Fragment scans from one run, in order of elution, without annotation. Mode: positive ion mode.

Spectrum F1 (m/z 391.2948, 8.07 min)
145.1046,93|147.1206,98|159.1212,29|161.1361,26|199.1531,46|213.1693,45|215.1854,39|309.2663,100|325.2616,64|355.2729,71

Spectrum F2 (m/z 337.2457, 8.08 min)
111.1222,11|131.0886,19|149.0980,12|159.1241,12|161.0997,11|173.0215,12|261.1831,11|299.2369,14|335.2334,26|337.2430,100

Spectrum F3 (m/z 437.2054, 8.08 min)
149.1000,12|149.1359,12|159.1172,25|171.1151,11|173.1352,11|183.1190,10|189.1742,13|215.1821,15|253.2031,11|437.2047,100

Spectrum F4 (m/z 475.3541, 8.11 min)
107.0876,3|135.1210,3|137.0982,9|143.0935,3|149.0999,11|165.0953,100|166.0983,17|179.0779,3|185.1092,3|205.1277,7

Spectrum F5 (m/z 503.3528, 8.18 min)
109.1064,29|149.1360,28|175.1550,29|177.1697,28|187.1538,31|189.1690,27|191.1465,34|203.1842,100|204.1887,25|439.3356,41

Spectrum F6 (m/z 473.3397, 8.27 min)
133.1035,11|149.1365,10|173.1367,23|177.1680,100|178.1716,10|187.1513,24|189.1684,20|203.1871,9|219.1432,29|233.1601,31

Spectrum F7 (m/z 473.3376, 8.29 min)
161.1348,14|165.0948,21|173.1375,16|177.1680,100|178.1715,18|187.1524,19|189.1666,15|219.1440,19|233.1592,30|473.3315,16

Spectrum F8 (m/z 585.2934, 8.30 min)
125.0593,22|126.0963,26|137.1030,19|141.0573,26|155.0748,100|156.0756,22|168.1031,20|205.1142,20|285.1353,20|294.2475,20

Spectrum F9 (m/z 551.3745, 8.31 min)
124.0784,9|136.1154,91|137.1189,9|180.1066,100|181.1085,13|259.1870,34|260.1896,17|301.2003,9|303.1781,9|426.2840,15

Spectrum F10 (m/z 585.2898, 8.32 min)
141.0583,23|155.0747,100|166.0857,23|173.0837,25|180.1020,23|209.1121,24|290.1488,27|299.1454,21|300.1642,26|583.3093,25

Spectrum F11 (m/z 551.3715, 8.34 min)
133.1032,16|134.1009,19|136.1157,51|137.1197,16|180.1060,100|181.1066,25|259.1870,49|303.1776,21|412.1972,22|549.3520,19

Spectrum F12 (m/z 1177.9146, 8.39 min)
339.2772,5|357.2896,100|358.2925,20|359.2935,3|375.2996,15|376.3022,4|785.6151,8|786.6185,5

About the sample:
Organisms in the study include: Homo sapiens, Rattus norvegicus
Instrument: maXis
Preparation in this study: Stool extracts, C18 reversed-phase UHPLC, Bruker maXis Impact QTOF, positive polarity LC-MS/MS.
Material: stool
Method: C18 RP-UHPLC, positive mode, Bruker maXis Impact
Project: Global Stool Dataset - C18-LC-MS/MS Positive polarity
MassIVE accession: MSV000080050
